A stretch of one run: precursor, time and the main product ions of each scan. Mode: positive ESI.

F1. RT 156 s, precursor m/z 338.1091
{183.0809, 0.512}, {217.0779, 0.301}, {240.0552, 0.412}, {243.0556, 0.355}, {248.0247, 0.312}, {261.0654, 0.342}
{266.0348, 0.323}, {294.9205, 0.510}, {312.9325, 0.319}, {338.1106, 1.000}

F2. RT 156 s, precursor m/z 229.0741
{105.0349, 0.138}, {140.0466, 0.269}, {146.0610, 0.130}, {153.0556, 0.187}, {181.0507, 1.000}, {197.0121, 0.142}
{202.0199, 0.116}, {215.0220, 0.109}, {217.0753, 0.129}, {220.0292, 0.158}

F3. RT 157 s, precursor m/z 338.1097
{122.0597, 0.269}, {194.1211, 0.331}, {217.0738, 0.546}, {243.0544, 0.420}, {258.9626, 0.298}, {266.0417, 0.291}
{294.9186, 0.309}, {312.9304, 0.401}, {336.1780, 0.275}, {338.1102, 1.000}

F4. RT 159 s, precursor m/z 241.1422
{105.0342, 0.208}, {126.0557, 1.000}, {144.0819, 0.143}, {189.0459, 0.144}, {194.1191, 0.134}, {199.0643, 0.227}
{207.0549, 0.242}, {217.0760, 0.241}, {239.1738, 0.163}, {241.1413, 0.561}

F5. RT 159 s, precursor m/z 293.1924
{84.0818, 0.133}, {102.0918, 0.772}, {105.0336, 0.138}, {123.1171, 0.358}, {145.0506, 0.752}, {176.0593, 0.160}
{202.1090, 1.000}, {243.0571, 0.147}, {258.9639, 0.158}, {291.1349, 0.183}

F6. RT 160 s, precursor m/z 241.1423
{105.0337, 0.124}, {126.0547, 1.000}, {127.0571, 0.123}, {138.0536, 0.132}, {144.0810, 0.333}, {189.0459, 0.145}
{199.0661, 0.137}, {207.0541, 0.191}, {217.0760, 0.409}, {241.1423, 0.327}

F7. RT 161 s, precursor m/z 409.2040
{295.1231, 0.040}, {313.1337, 0.036}, {325.1337, 0.161}, {331.1458, 0.038}, {343.1431, 0.197}, {361.1562, 0.076}
{391.1949, 0.928}, {392.1989, 0.187}, {407.1901, 0.213}, {409.2049, 1.000}

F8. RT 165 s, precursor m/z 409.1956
{106.0304, 0.052}, {124.0397, 0.162}, {268.0807, 0.069}, {336.9120, 0.049}, {370.8792, 0.051}, {391.1950, 0.836}
{392.2000, 0.236}, {406.1866, 0.053}, {407.1895, 0.921}, {409.2002, 1.000}

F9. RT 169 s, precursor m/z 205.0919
{84.9600, 0.412}, {100.9914, 0.477}, {119.0021, 0.515}, {139.0541, 0.402}, {145.0178, 0.468}, {161.0660, 0.796}
{163.0291, 1.000}, {181.0386, 0.660}, {183.0804, 0.284}, {189.0441, 0.458}

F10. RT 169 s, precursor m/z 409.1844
{349.1846, 0.245}, {407.1902, 1.000}, {409.1865, 0.238}

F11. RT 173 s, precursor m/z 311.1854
{105.0342, 0.347}, {149.0605, 0.941}, {165.1401, 0.152}, {193.1361, 0.215}, {213.0459, 0.164}, {241.0401, 0.172}
{293.1851, 0.541}, {309.1375, 0.228}, {309.1803, 0.201}, {311.1891, 1.000}

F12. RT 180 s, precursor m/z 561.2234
{213.0450, 0.120}, {231.0559, 0.504}, {232.0593, 0.038}, {249.0663, 0.916}, {250.0698, 0.090}, {337.1064, 0.088}
{387.1352, 1.000}, {388.1392, 0.212}, {389.1429, 0.034}, {405.1453, 0.054}

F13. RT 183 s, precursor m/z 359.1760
{181.0536, 0.065}, {199.0659, 0.334}, {215.0601, 0.082}, {217.0764, 0.824}, {218.0805, 0.075}, {233.0719, 0.152}
{235.0869, 1.000}, {236.0894, 0.056}, {253.0985, 0.034}, {359.1734, 0.048}

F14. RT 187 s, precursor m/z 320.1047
{98.9758, 0.503}, {116.9858, 0.157}, {124.0779, 0.200}, {136.0784, 0.313}, {138.0925, 0.154}, {158.9974, 0.169}
{164.0710, 1.000}, {167.0720, 0.327}, {181.0519, 0.159}, {182.0830, 0.177}

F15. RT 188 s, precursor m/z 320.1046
{98.9761, 0.111}, {116.9866, 0.099}, {124.0762, 0.344}, {136.0765, 0.477}, {159.0928, 0.118}, {164.0719, 1.000}
{167.0711, 0.138}, {181.0515, 0.080}, {182.0826, 0.140}, {188.0703, 0.085}

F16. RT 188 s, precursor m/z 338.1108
{98.9755, 0.540}, {116.9870, 0.365}, {167.0704, 0.526}, {181.0519, 0.388}, {191.0803, 0.325}, {232.0717, 0.426}
{277.1939, 0.523}, {323.1986, 0.380}, {336.1640, 0.349}, {338.1097, 1.000}

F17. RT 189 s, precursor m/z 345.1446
{105.0342, 0.585}, {124.0771, 0.093}, {163.0767, 0.438}, {164.0731, 0.117}, {167.0723, 0.227}, {181.0507, 0.356}
{204.0643, 0.580}, {207.0514, 0.152}, {256.0488, 0.118}, {345.1444, 1.000}

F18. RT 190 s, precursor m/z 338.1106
{149.0603, 0.442}, {191.0835, 0.450}, {220.0320, 0.425}, {232.0730, 0.467}, {234.0859, 0.448}, {238.0408, 0.527}
{256.0548, 0.683}, {290.1837, 0.402}, {336.1890, 0.377}, {338.1095, 1.000}

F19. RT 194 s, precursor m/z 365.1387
{123.0455, 0.107}, {137.0605, 0.152}, {159.1184, 0.224}, {167.0722, 0.377}, {203.1469, 0.107}, {251.0878, 0.102}
{346.2032, 0.121}, {363.1757, 0.199}, {363.2316, 0.112}, {365.1393, 1.000}

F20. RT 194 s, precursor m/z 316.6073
{98.9758, 0.198}, {105.0340, 0.365}, {116.9872, 0.114}, {149.0608, 1.000}, {159.0815, 0.129}, {167.0719, 0.209}
{181.0520, 0.121}, {187.0768, 0.144}, {247.0865, 0.135}, {249.1143, 0.281}

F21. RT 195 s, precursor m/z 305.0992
{115.0763, 0.169}, {119.0869, 0.433}, {121.1017, 0.156}, {159.1183, 1.000}, {160.1212, 0.137}, {161.1349, 0.217}
{181.0520, 0.171}, {203.1451, 0.279}, {247.0890, 0.175}, {249.1142, 0.118}

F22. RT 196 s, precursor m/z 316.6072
{98.9760, 0.287}, {105.0346, 0.349}, {146.9977, 0.140}, {149.0609, 1.000}, {150.0646, 0.145}, {159.0814, 0.187}
{167.0724, 0.315}, {181.0508, 0.151}, {187.0775, 0.187}, {249.1143, 0.319}

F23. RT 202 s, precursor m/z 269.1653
{249.1482, 0.122}, {267.1589, 1.000}

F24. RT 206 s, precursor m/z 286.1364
{125.0586, 0.252}, {189.0369, 0.189}, {213.0754, 0.240}, {229.0950, 0.302}, {231.0832, 0.312}, {245.0712, 0.285}
{249.0955, 0.277}, {257.0987, 1.000}, {258.1018, 0.208}, {286.1392, 0.404}

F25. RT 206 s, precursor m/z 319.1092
{167.0342, 0.221}, {167.0715, 1.000}, {231.1146, 0.210}, {240.0860, 0.727}, {245.0352, 0.241}, {245.0709, 0.280}
{246.1381, 0.605}, {247.1438, 0.267}, {257.1671, 0.522}, {301.1582, 0.347}

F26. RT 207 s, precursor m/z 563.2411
{245.0713, 0.151}, {247.0970, 0.284}, {263.0837, 0.268}, {267.1587, 0.104}, {285.1307, 0.137}, {301.0972, 0.375}
{307.1527, 0.093}, {319.1094, 1.000}, {320.1129, 0.161}, {337.1078, 0.145}

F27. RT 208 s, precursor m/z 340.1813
{105.0341, 0.616}, {163.0778, 0.557}, {181.0496, 0.689}, {207.0556, 0.417}, {251.0833, 0.483}, {315.6604, 0.393}
{337.6737, 1.000}, {338.1136, 0.431}, {338.1748, 0.524}, {340.1812, 0.560}

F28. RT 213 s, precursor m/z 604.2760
{227.0617, 0.097}, {245.0721, 0.349}, {246.0752, 0.032}, {263.0826, 0.726}, {264.0860, 0.073}, {281.0937, 0.052}
{415.1672, 1.000}, {416.1708, 0.191}, {417.1724, 0.044}, {433.1778, 0.052}

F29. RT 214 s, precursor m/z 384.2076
{89.0596, 0.080}, {107.0497, 0.072}, {133.0865, 0.091}, {233.0711, 0.065}, {251.0826, 0.086}, {258.1388, 0.094}
{381.1985, 0.079}, {381.7010, 0.165}, {382.1980, 0.100}, {384.2081, 1.000}

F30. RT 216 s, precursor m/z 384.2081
{89.0610, 0.150}, {107.0504, 0.338}, {231.0949, 0.128}, {249.1019, 0.234}, {258.1388, 0.801}, {260.1397, 0.158}
{365.1963, 0.156}, {381.7016, 0.221}, {382.1995, 0.192}, {384.2086, 1.000}

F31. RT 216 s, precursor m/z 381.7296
{107.0496, 0.561}, {158.9964, 0.218}, {185.0491, 0.118}, {258.1396, 1.000}, {259.1409, 0.160}, {291.0887, 0.149}
{309.1027, 0.120}, {379.1758, 0.261}, {379.2114, 0.583}, {380.2177, 0.188}

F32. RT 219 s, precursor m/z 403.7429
{105.0352, 0.982}, {133.0877, 0.868}, {163.0769, 0.733}, {215.0247, 0.676}, {230.0716, 0.797}, {233.0789, 0.711}
{251.0831, 0.860}, {267.0580, 1.000}, {285.0674, 0.852}, {321.1234, 0.681}

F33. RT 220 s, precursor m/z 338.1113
{105.0341, 0.636}, {160.9938, 0.214}, {163.0298, 0.241}, {179.0035, 0.407}, {181.0403, 0.174}, {197.0142, 0.748}
{215.0253, 1.000}, {230.0730, 0.450}, {267.0568, 0.413}, {285.0669, 0.459}

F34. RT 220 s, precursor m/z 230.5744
{77.0391, 0.086}, {95.0497, 0.122}, {105.0349, 0.782}, {106.0383, 0.076}, {149.0614, 0.271}, {160.9926, 0.181}
{179.0035, 0.426}, {197.0145, 0.682}, {215.0249, 1.000}, {216.0282, 0.100}

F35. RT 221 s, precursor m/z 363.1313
{105.0346, 0.771}, {107.0494, 0.891}, {149.0614, 0.303}, {197.0162, 0.605}, {215.0246, 1.000}, {230.0736, 0.557}
{265.0782, 0.494}, {267.0557, 0.398}, {285.0672, 0.515}, {361.1732, 0.381}

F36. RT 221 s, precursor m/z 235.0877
{95.0487, 0.073}, {105.0347, 0.231}, {149.0621, 0.070}, {151.1245, 0.103}, {163.0306, 0.065}, {168.9967, 0.046}
{215.0285, 0.089}, {219.0172, 0.070}, {219.1876, 0.128}, {233.0811, 1.000}

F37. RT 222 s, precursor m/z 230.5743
{77.0395, 0.091}, {95.0499, 0.120}, {105.0352, 0.813}, {149.0616, 0.283}, {160.9931, 0.192}, {163.0300, 0.087}
{179.0037, 0.412}, {197.0144, 0.712}, {215.0254, 1.000}, {216.0287, 0.102}

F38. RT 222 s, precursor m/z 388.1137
{105.0350, 0.307}, {149.0607, 0.145}, {153.0565, 0.155}, {179.0031, 0.174}, {181.0512, 1.000}, {182.0547, 0.106}
{197.0142, 0.345}, {215.0253, 0.496}, {267.0572, 0.234}, {285.0675, 0.384}

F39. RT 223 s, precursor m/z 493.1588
{181.0515, 1.000}, {182.0548, 0.121}, {185.0828, 0.150}, {197.0143, 0.104}, {215.0255, 0.183}, {224.0540, 0.098}
{267.0565, 0.229}, {285.0677, 0.340}, {388.1135, 0.210}, {403.0949, 0.102}

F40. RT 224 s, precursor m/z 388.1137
{105.0343, 0.334}, {149.0602, 0.115}, {153.0566, 0.118}, {179.0034, 0.178}, {181.0516, 1.000}, {185.0836, 0.093}
{197.0141, 0.314}, {215.0249, 0.564}, {267.0570, 0.214}, {285.0678, 0.325}

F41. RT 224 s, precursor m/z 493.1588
{151.0410, 0.792}, {181.0515, 1.000}, {185.0834, 0.404}, {215.0255, 0.364}, {233.0818, 0.317}, {267.0581, 0.307}
{279.1388, 0.234}, {281.1383, 0.430}, {283.1523, 0.209}, {285.0675, 0.569}

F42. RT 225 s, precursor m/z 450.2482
{89.0604, 0.092}, {133.0881, 0.106}, {144.0787, 0.058}, {177.1145, 0.048}, {233.0801, 0.055}, {251.0822, 0.065}
{447.2402, 0.337}, {447.7393, 0.159}, {448.2428, 0.085}, {450.2482, 1.000}

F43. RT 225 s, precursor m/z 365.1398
{229.0788, 0.146}, {247.0852, 0.180}, {251.1275, 0.250}, {301.0997, 0.165}, {319.0807, 0.183}, {347.1834, 0.205}
{349.2017, 1.000}, {350.2069, 0.169}, {363.1833, 0.407}, {365.1423, 0.866}

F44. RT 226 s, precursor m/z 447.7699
{89.0612, 0.811}, {133.0871, 1.000}, {177.1125, 0.426}, {233.0802, 0.518}, {247.0879, 0.402}, {301.0973, 0.424}
{425.2228, 0.333}, {445.2067, 0.385}, {445.2387, 0.553}, {446.2592, 0.302}

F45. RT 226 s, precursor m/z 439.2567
{89.0609, 0.131}, {133.0871, 0.124}, {229.0749, 0.086}, {231.1006, 0.089}, {233.0798, 0.517}, {247.0886, 0.166}
{301.0993, 0.274}, {436.2408, 0.093}, {437.2190, 0.417}, {437.2534, 1.000}

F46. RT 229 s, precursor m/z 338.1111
{215.0248, 0.350}, {217.0744, 0.301}, {221.0807, 0.928}, {257.1329, 0.369}, {258.1339, 0.535}, {293.1583, 0.359}
{321.2188, 0.761}, {335.1878, 0.358}, {336.1895, 1.000}, {338.1154, 0.509}

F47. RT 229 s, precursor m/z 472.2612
{233.0811, 0.152}, {261.1021, 0.130}, {275.0822, 0.170}, {344.1758, 0.357}, {345.1797, 0.679}, {346.1870, 0.128}
{447.0993, 0.217}, {469.2515, 0.337}, {470.2787, 0.144}, {472.2625, 1.000}

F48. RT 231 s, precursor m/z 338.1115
{197.0140, 0.198}, {215.0234, 0.225}, {257.1292, 0.317}, {258.1344, 0.536}, {286.1298, 0.423}, {321.2193, 0.515}
{329.0365, 0.390}, {335.1845, 0.281}, {336.1899, 1.000}, {338.1111, 0.212}

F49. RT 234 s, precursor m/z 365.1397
{207.0379, 0.205}, {225.0464, 0.355}, {239.0555, 0.267}, {251.1284, 0.755}, {293.1393, 0.182}, {347.1855, 0.271}
{349.2025, 0.832}, {363.1820, 0.394}, {363.2190, 0.347}, {365.1412, 1.000}

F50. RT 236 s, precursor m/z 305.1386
{105.0698, 0.094}, {107.0502, 0.724}, {121.0650, 0.128}, {133.0659, 0.314}, {147.0827, 0.229}, {159.0828, 0.333}
{180.1032, 0.115}, {215.0253, 0.119}, {303.2099, 0.126}, {305.1403, 1.000}

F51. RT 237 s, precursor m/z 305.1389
{107.0502, 0.518}, {121.0658, 0.081}, {133.0660, 0.211}, {147.0806, 0.150}, {159.0815, 0.138}, {215.0257, 0.117}
{259.0878, 0.155}, {277.0977, 0.135}, {303.2106, 0.105}, {305.1392, 1.000}

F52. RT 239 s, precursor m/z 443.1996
{233.0821, 0.186}, {237.1127, 0.156}, {241.0776, 0.280}, {259.0878, 0.762}, {277.0984, 1.000}, {278.1020, 0.165}
{295.1100, 0.107}, {441.2184, 0.111}, {441.2456, 0.139}, {443.2027, 0.107}

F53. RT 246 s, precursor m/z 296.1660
{110.0611, 0.352}, {124.0773, 1.000}, {125.0834, 0.332}, {136.0765, 0.180}, {164.0735, 0.316}, {211.1261, 0.242}
{215.0246, 0.243}, {225.1402, 0.176}, {285.1631, 0.540}, {294.2131, 0.146}

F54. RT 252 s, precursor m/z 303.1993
{107.0856, 0.090}, {117.0718, 0.108}, {143.0869, 0.078}, {159.1179, 0.102}, {180.1042, 1.000}, {199.1503, 0.095}
{217.1035, 0.140}, {247.0869, 0.088}, {257.1925, 0.181}, {290.2156, 0.072}

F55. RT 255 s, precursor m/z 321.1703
{133.1029, 0.085}, {138.0573, 0.241}, {195.1280, 0.165}, {203.0708, 0.153}, {278.2134, 0.161}, {305.2263, 0.268}
{306.2103, 1.000}, {307.2108, 0.120}, {319.1559, 0.180}, {321.1702, 0.912}

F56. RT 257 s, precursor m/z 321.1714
{105.0353, 0.109}, {123.0450, 0.092}, {203.0694, 0.348}, {204.0720, 0.098}, {217.0757, 0.110}, {245.0822, 0.118}
{306.2093, 0.366}, {319.1558, 0.238}, {319.2020, 0.238}, {321.1723, 1.000}

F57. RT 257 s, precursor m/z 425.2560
{105.0339, 0.093}, {163.0779, 0.115}, {307.1580, 0.069}, {351.2174, 0.072}, {422.2261, 0.087}, {422.2656, 0.078}
{422.2914, 0.087}, {423.2048, 0.319}, {423.2401, 0.496}, {425.2568, 1.000}

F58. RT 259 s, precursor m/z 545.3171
{271.1465, 0.226}, {297.1638, 0.313}, {298.1697, 0.235}, {337.1088, 0.301}, {419.2253, 0.393}, {420.2316, 0.323}
{421.2397, 1.000}, {422.2443, 0.301}, {543.2990, 0.129}, {545.3181, 0.253}

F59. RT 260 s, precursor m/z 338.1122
{133.1038, 0.046}, {180.1057, 0.035}, {204.0537, 0.036}, {258.9678, 0.034}, {290.2137, 0.089}, {320.2269, 0.084}
{335.1873, 0.536}, {336.1901, 1.000}, {336.2548, 0.072}, {338.1113, 0.127}

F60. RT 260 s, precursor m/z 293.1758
{125.0618, 0.081}, {166.1459, 0.072}, {209.1219, 0.067}, {221.0717, 0.101}, {249.2336, 0.096}, {274.2231, 0.066}
{277.2308, 1.000}, {278.2345, 0.116}, {291.1585, 0.074}, {293.1745, 0.320}

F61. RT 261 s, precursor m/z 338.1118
{167.0736, 0.070}, {217.0780, 0.085}, {255.0950, 0.118}, {273.1041, 0.222}, {291.1166, 0.258}, {320.2247, 0.070}
{335.1862, 0.356}, {336.1892, 1.000}, {336.2531, 0.087}, {338.1108, 0.209}

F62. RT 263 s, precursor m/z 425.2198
{180.1054, 0.038}, {209.0815, 0.078}, {227.1322, 0.040}, {257.1312, 0.052}, {300.1868, 0.063}, {422.2620, 0.044}
{423.2041, 0.149}, {423.2393, 0.180}, {423.2808, 0.068}, {425.2195, 1.000}

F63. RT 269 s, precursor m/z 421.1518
{149.1347, 0.026}, {229.1444, 0.032}, {269.1763, 0.053}, {272.1336, 0.025}, {294.1144, 0.035}, {335.1873, 0.029}
{387.2107, 0.027}, {419.2085, 0.139}, {419.2458, 0.308}, {421.1516, 1.000}

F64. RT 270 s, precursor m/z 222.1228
{91.0555, 0.080}, {105.0348, 0.094}, {107.0859, 0.095}, {117.0708, 0.168}, {118.0673, 0.069}, {119.0739, 0.136}
{131.0027, 0.088}, {132.0831, 0.090}, {134.0980, 1.000}, {149.0138, 0.070}

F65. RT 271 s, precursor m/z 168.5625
{77.0396, 0.198}, {84.9609, 0.221}, {95.0499, 0.203}, {105.0359, 1.000}, {106.0373, 0.097}, {112.9918, 0.108}
{115.0095, 0.105}, {131.0019, 0.089}, {133.0199, 0.200}, {151.0295, 0.150}

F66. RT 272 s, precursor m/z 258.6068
{95.0506, 0.084}, {105.0348, 0.986}, {106.0386, 0.076}, {160.9936, 0.176}, {163.0778, 0.295}, {179.0040, 0.362}
{197.0145, 0.663}, {215.0257, 1.000}, {216.0296, 0.103}, {233.0374, 0.075}

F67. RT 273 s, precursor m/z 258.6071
{105.0349, 0.951}, {106.0379, 0.080}, {133.0179, 0.065}, {160.9931, 0.158}, {163.0779, 0.231}, {179.0045, 0.453}
{197.0154, 0.648}, {211.0308, 0.069}, {215.0257, 1.000}, {216.0291, 0.093}

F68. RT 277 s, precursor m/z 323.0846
{160.9941, 0.152}, {179.0050, 0.412}, {197.0154, 0.725}, {198.0194, 0.046}, {215.0261, 1.000}, {216.0285, 0.077}
{233.0358, 0.058}, {261.1145, 0.032}, {295.0883, 0.068}, {313.1010, 0.058}

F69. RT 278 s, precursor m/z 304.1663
{105.0357, 0.349}, {160.9940, 0.211}, {179.0044, 0.432}, {191.0618, 0.203}, {197.0145, 0.542}, {215.0251, 1.000}
{231.0938, 0.248}, {247.0881, 0.215}, {269.1105, 0.596}, {287.1207, 0.776}

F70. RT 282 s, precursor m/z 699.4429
{351.1862, 0.066}, {353.2332, 0.122}, {367.1853, 0.066}, {367.2151, 0.067}, {369.2002, 0.912}, {370.2036, 0.159}
{385.1947, 0.046}, {387.2104, 1.000}, {388.2137, 0.233}, {699.4429, 0.147}

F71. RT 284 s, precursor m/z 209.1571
{84.9605, 0.130}, {91.0528, 0.070}, {95.0500, 0.096}, {105.0347, 1.000}, {133.1042, 0.078}, {149.0624, 0.370}
{156.9761, 0.134}, {174.9872, 0.163}, {184.9712, 0.140}, {193.0768, 0.067}

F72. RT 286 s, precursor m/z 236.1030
{105.0350, 0.526}, {153.0248, 0.257}, {163.0784, 0.141}, {171.0353, 0.420}, {189.0468, 1.000}, {199.0665, 0.179}
{201.0460, 0.237}, {207.0564, 0.190}, {209.0520, 0.422}, {227.0627, 0.984}

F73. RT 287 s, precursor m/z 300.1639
{124.0770, 0.098}, {141.0715, 0.172}, {166.0888, 0.086}, {169.0672, 0.164}, {214.1135, 0.087}, {215.1212, 0.173}
{228.1302, 0.123}, {229.1373, 0.095}, {230.1440, 0.174}, {243.1531, 1.000}

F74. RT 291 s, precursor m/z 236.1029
{105.0354, 0.259}, {153.0247, 0.246}, {171.0360, 0.477}, {183.0355, 0.123}, {189.0464, 0.742}, {193.0404, 0.146}
{201.0465, 0.223}, {207.0560, 0.185}, {209.0521, 0.272}, {227.0628, 1.000}

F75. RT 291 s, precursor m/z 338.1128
{93.0729, 0.385}, {107.0885, 0.325}, {135.0832, 0.306}, {227.0615, 0.311}, {245.0753, 0.762}, {263.0828, 0.407}
{336.1879, 0.642}, {336.2236, 0.383}, {336.2596, 0.479}, {338.1135, 1.000}

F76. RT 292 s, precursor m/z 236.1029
{105.0357, 0.243}, {149.0157, 0.136}, {153.0243, 0.237}, {171.0353, 0.507}, {183.0365, 0.150}, {189.0464, 0.828}
{201.0470, 0.272}, {207.0569, 0.196}, {209.0531, 0.336}, {227.0630, 1.000}

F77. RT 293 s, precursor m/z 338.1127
{107.0488, 0.284}, {107.0880, 0.318}, {121.0671, 0.372}, {151.0442, 0.260}, {245.0737, 0.282}, {273.1446, 0.348}
{318.2487, 0.642}, {336.1888, 0.360}, {336.2575, 0.678}, {338.1110, 1.000}

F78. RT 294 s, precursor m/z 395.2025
{107.0507, 0.339}, {152.0723, 0.062}, {229.1371, 0.520}, {230.1405, 0.098}, {271.1479, 0.096}, {289.1593, 1.000}
{290.1635, 0.164}, {393.1948, 0.069}, {393.2301, 0.083}, {395.2037, 0.062}

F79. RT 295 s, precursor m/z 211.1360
{84.9606, 0.132}, {95.0512, 0.101}, {95.0872, 0.080}, {105.0352, 1.000}, {105.0697, 0.054}, {107.0482, 0.048}
{131.0891, 0.055}, {149.0630, 0.276}, {157.0197, 0.050}, {174.9876, 0.051}

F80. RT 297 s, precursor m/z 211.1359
{77.0390, 0.081}, {81.0710, 0.142}, {83.0502, 0.125}, {91.0553, 0.100}, {95.0518, 0.077}, {105.0349, 1.000}
{105.0713, 0.122}, {149.0623, 0.548}, {201.0449, 0.077}, {209.2092, 0.074}

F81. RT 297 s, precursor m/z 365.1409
{229.0783, 0.156}, {245.0743, 0.084}, {247.0894, 0.253}, {267.0947, 0.088}, {271.1755, 0.071}, {285.1053, 0.215}
{305.1701, 0.087}, {363.1847, 0.222}, {363.2186, 0.572}, {365.1426, 1.000}

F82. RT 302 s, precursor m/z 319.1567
{107.0852, 0.089}, {131.0841, 0.077}, {133.1013, 0.082}, {149.0616, 0.089}, {151.0726, 0.079}, {197.1181, 0.145}
{247.0865, 0.090}, {261.1111, 0.071}, {317.1803, 0.172}, {319.1571, 1.000}

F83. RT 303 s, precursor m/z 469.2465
{180.1043, 0.159}, {211.0991, 0.163}, {233.0795, 0.171}, {261.1147, 0.550}, {267.1242, 0.111}, {281.1403, 0.125}
{466.2552, 0.279}, {467.2324, 0.458}, {467.2664, 0.525}, {469.2477, 1.000}

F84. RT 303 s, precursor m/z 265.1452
{93.0718, 0.505}, {105.0696, 0.516}, {163.0059, 0.604}, {193.0449, 0.509}, {197.0159, 0.569}, {215.0645, 0.594}
{227.0645, 0.608}, {245.0737, 0.792}, {249.1496, 1.000}, {265.1476, 0.894}

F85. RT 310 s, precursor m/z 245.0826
{105.0708, 0.117}, {135.0454, 0.091}, {137.0248, 0.121}, {163.0407, 0.092}, {189.0483, 0.092}, {191.0372, 1.000}
{205.0540, 0.359}, {217.0565, 0.125}, {217.0797, 0.104}, {245.0803, 0.097}

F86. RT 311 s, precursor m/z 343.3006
{105.0352, 0.297}, {137.1009, 0.043}, {149.0259, 0.048}, {163.0783, 0.287}, {183.1761, 0.082}, {240.2358, 1.000}
{241.2380, 0.097}, {243.0574, 0.049}, {245.0693, 0.048}, {341.2301, 0.052}

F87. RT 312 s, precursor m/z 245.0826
{91.0560, 0.103}, {105.0718, 0.147}, {135.0490, 0.104}, {163.0420, 0.158}, {189.0466, 0.083}, {191.0370, 1.000}
{203.0400, 0.098}, {205.0540, 0.442}, {215.0651, 0.080}, {217.0548, 0.129}

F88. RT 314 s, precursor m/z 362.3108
{91.0557, 0.385}, {92.0593, 0.061}, {105.0348, 0.044}, {119.0847, 0.037}, {163.0781, 0.061}, {245.0726, 0.028}
{270.2469, 0.785}, {271.2491, 0.094}, {360.2285, 0.032}, {362.3111, 1.000}

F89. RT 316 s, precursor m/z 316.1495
{105.0344, 0.417}, {124.0780, 0.141}, {138.0944, 0.102}, {149.0620, 1.000}, {150.0668, 0.138}, {180.1047, 0.796}
{181.1073, 0.137}, {222.0471, 0.196}, {240.0582, 0.377}, {258.0696, 0.177}

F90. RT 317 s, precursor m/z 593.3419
{124.0777, 0.082}, {180.1051, 1.000}, {181.1086, 0.113}, {303.1754, 0.557}, {304.1789, 0.118}, {343.1706, 0.162}
{344.1777, 0.105}, {468.2564, 0.114}, {469.2576, 0.037}

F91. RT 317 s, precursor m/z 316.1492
{105.0348, 0.513}, {124.0788, 0.148}, {138.0943, 0.077}, {149.0621, 1.000}, {150.0650, 0.136}, {180.1050, 0.674}
{181.1079, 0.072}, {222.0461, 0.166}, {240.0577, 0.418}, {258.0669, 0.183}

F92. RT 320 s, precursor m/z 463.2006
{180.1053, 0.061}, {227.1313, 0.030}, {233.0804, 0.039}, {243.0883, 0.043}, {255.1637, 0.038}, {347.1167, 0.171}
{348.1192, 0.034}, {439.2418, 0.031}, {461.2562, 0.127}, {463.2004, 1.000}

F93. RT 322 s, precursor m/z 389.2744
{121.1030, 0.220}, {135.1180, 0.313}, {145.1022, 0.225}, {147.1174, 0.285}, {159.1200, 0.244}, {175.1147, 0.279}
{353.2522, 0.355}, {355.2670, 0.338}, {371.2633, 0.331}, {389.2755, 1.000}

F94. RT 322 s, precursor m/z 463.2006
{180.1048, 0.071}, {243.0870, 0.145}, {269.1934, 0.171}, {347.1153, 0.149}, {460.3401, 0.103}, {461.2254, 0.083}
{461.2577, 0.237}, {461.2961, 0.170}, {461.3427, 0.094}, {463.2014, 1.000}

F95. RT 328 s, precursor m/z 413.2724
{335.1951, 0.180}, {353.2058, 0.449}, {354.2086, 0.135}, {368.3208, 0.139}, {371.2178, 0.314}, {385.1956, 0.085}
{389.2278, 0.131}, {410.2677, 0.158}, {411.2781, 0.746}, {413.2744, 1.000}

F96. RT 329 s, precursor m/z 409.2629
{147.1170, 0.026}, {335.1908, 0.062}, {353.2058, 0.090}, {367.1873, 0.037}, {371.2175, 0.069}, {385.1983, 0.057}
{391.2520, 0.028}, {407.2481, 0.124}, {407.3376, 0.029}, {409.2632, 1.000}

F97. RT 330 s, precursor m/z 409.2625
{109.1007, 0.038}, {159.1206, 0.029}, {245.0752, 0.026}, {269.1396, 0.053}, {335.1938, 0.027}, {353.2058, 0.059}
{371.2161, 0.049}, {385.1971, 0.055}, {407.2472, 0.109}, {409.2618, 1.000}

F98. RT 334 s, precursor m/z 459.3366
{107.0870, 0.009}, {159.1199, 0.009}, {175.1550, 0.009}, {439.3387, 0.009}, {442.3293, 0.010}, {456.2795, 0.010}
{457.1908, 0.009}, {457.2757, 0.023}, {457.3270, 0.148}, {459.3366, 1.000}

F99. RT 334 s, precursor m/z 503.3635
{233.0812, 0.011}, {261.1126, 0.037}, {267.1633, 0.022}, {399.1619, 0.015}, {417.1684, 0.015}, {433.2859, 0.011}
{500.3048, 0.016}, {501.2957, 0.077}, {501.3449, 0.109}, {503.3632, 1.000}

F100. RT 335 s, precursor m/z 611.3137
{197.0821, 0.030}, {211.0979, 0.069}, {227.1313, 0.058}, {337.1108, 0.024}, {423.2067, 0.212}, {424.2095, 0.041}
{437.2228, 0.118}, {438.2247, 0.029}, {609.3404, 0.063}, {611.3147, 1.000}

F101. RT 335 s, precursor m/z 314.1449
{105.0353, 0.362}, {149.0625, 1.000}, {150.0658, 0.092}, {171.0348, 0.072}, {213.0472, 0.105}, {227.0651, 0.136}
{231.0580, 0.143}, {245.0748, 0.290}, {249.0694, 0.086}, {263.0836, 0.207}

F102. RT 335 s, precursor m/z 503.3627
{142.9417, 0.013}, {261.1147, 0.034}, {263.1693, 0.013}, {399.1620, 0.020}, {417.1707, 0.023}, {431.2758, 0.013}
{465.2585, 0.011}, {500.3281, 0.013}, {501.3441, 0.123}, {503.3630, 1.000}

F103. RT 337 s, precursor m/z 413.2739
{215.1844, 0.010}, {309.2637, 0.013}, {355.2684, 0.028}, {356.2720, 0.012}, {392.2547, 0.013}, {392.7578, 0.021}
{401.2613, 0.015}, {401.7629, 0.027}, {411.2287, 0.017}, {413.2742, 1.000}

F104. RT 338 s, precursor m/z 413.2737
{145.1046, 0.009}, {309.2625, 0.011}, {355.2703, 0.033}, {356.2731, 0.013}, {392.2550, 0.015}, {392.7570, 0.025}
{401.2585, 0.017}, {401.7615, 0.028}, {411.2297, 0.013}, {413.2737, 1.000}

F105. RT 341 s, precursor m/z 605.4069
{400.2532, 0.375}, {400.7552, 0.252}, {401.2585, 0.320}, {409.2578, 1.000}, {409.7603, 0.412}, {410.2645, 0.301}
{418.2632, 0.517}, {426.2604, 0.805}, {426.7629, 0.474}, {445.2345, 0.427}

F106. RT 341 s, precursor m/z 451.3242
{145.1043, 0.184}, {147.1193, 0.292}, {309.2636, 0.300}, {325.2585, 1.000}, {326.2621, 0.191}, {353.2540, 0.304}
{355.2695, 0.279}, {371.2652, 0.685}, {372.2675, 0.199}, {413.2742, 0.604}

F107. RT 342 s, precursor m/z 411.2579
{145.1021, 0.012}, {147.1207, 0.014}, {149.1362, 0.007}, {309.2625, 0.011}, {325.2604, 0.016}, {353.2516, 0.007}
{355.2711, 0.008}, {409.2270, 0.013}, {409.2627, 0.029}, {411.2578, 1.000}

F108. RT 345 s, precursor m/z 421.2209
{107.0889, 0.169}, {119.0873, 1.000}, {120.0909, 0.255}, {135.0826, 0.394}, {135.1173, 0.140}, {245.0755, 0.265}
{263.0837, 0.273}, {418.2684, 0.250}, {419.2467, 0.979}, {419.2861, 0.579}

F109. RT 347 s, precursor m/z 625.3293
{211.0985, 0.083}, {227.1314, 0.060}, {437.2207, 0.268}, {438.2236, 0.079}, {477.9968, 0.043}, {540.0159, 0.131}
{558.0258, 0.039}, {622.0386, 0.997}, {623.0418, 0.231}, {625.3293, 1.000}

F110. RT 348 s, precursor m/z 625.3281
{211.0982, 0.092}, {227.1320, 0.062}, {437.2212, 0.309}, {438.2244, 0.078}, {477.9961, 0.038}, {540.0138, 0.104}
{558.0243, 0.037}, {622.0380, 0.754}, {623.0421, 0.192}, {625.3289, 1.000}

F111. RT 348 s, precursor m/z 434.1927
{107.0878, 0.234}, {119.0876, 1.000}, {120.0898, 0.099}, {129.0570, 0.064}, {133.1023, 0.038}, {135.0828, 0.626}
{136.0869, 0.076}, {175.0490, 0.038}, {303.1257, 0.143}, {431.2495, 0.049}

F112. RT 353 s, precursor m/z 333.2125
{95.0895, 0.088}, {105.0348, 0.319}, {106.0405, 0.082}, {135.1203, 0.094}, {149.0625, 1.000}, {191.0624, 0.099}
{229.0781, 0.107}, {247.0911, 0.228}, {331.1942, 0.345}, {333.2086, 0.534}

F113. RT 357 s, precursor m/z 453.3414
{105.0364, 0.181}, {149.0625, 0.295}, {149.1349, 0.124}, {161.1359, 0.097}, {175.1518, 0.097}, {215.1839, 0.123}
{334.1046, 0.179}, {355.2701, 0.104}, {357.2865, 1.000}, {358.2894, 0.283}

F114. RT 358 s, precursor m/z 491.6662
{105.0359, 0.431}, {149.0634, 0.644}, {215.0282, 0.107}, {285.0711, 0.089}, {334.1046, 1.000}, {335.1078, 0.132}
{371.0890, 0.150}, {389.0999, 0.099}, {475.1173, 0.343}, {476.1211, 0.098}

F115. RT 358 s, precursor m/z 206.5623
{77.0409, 0.127}, {95.0511, 0.193}, {105.0368, 1.000}, {106.0408, 0.074}, {160.9927, 0.179}, {165.9980, 0.062}
{179.0068, 0.635}, {197.0178, 0.907}, {198.0216, 0.068}, {202.0191, 0.059}

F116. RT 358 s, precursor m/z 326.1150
{95.0510, 0.047}, {105.0360, 0.813}, {106.0385, 0.049}, {149.0636, 1.000}, {150.0663, 0.092}, {181.0381, 0.056}
{199.0493, 0.166}, {207.0542, 0.042}, {225.0669, 0.119}, {303.0792, 0.071}

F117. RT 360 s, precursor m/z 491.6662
{105.0359, 0.416}, {149.0634, 0.628}, {215.0281, 0.102}, {285.0714, 0.093}, {334.1046, 1.000}, {335.1072, 0.141}
{371.0890, 0.139}, {389.0995, 0.094}, {475.1173, 0.327}, {476.1208, 0.090}

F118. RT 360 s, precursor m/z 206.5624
{77.0405, 0.145}, {95.0512, 0.216}, {105.0364, 1.000}, {106.0391, 0.075}, {117.0048, 0.099}, {160.9952, 0.293}
{179.0058, 0.585}, {184.0103, 0.051}, {197.0168, 1.000}, {199.0477, 0.051}

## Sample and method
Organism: Homo sapiens
Acquired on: impact
Sample: material: Urine; method: C18 RP-UHPLC, positive mode, Bruker Maxis Impact
Title: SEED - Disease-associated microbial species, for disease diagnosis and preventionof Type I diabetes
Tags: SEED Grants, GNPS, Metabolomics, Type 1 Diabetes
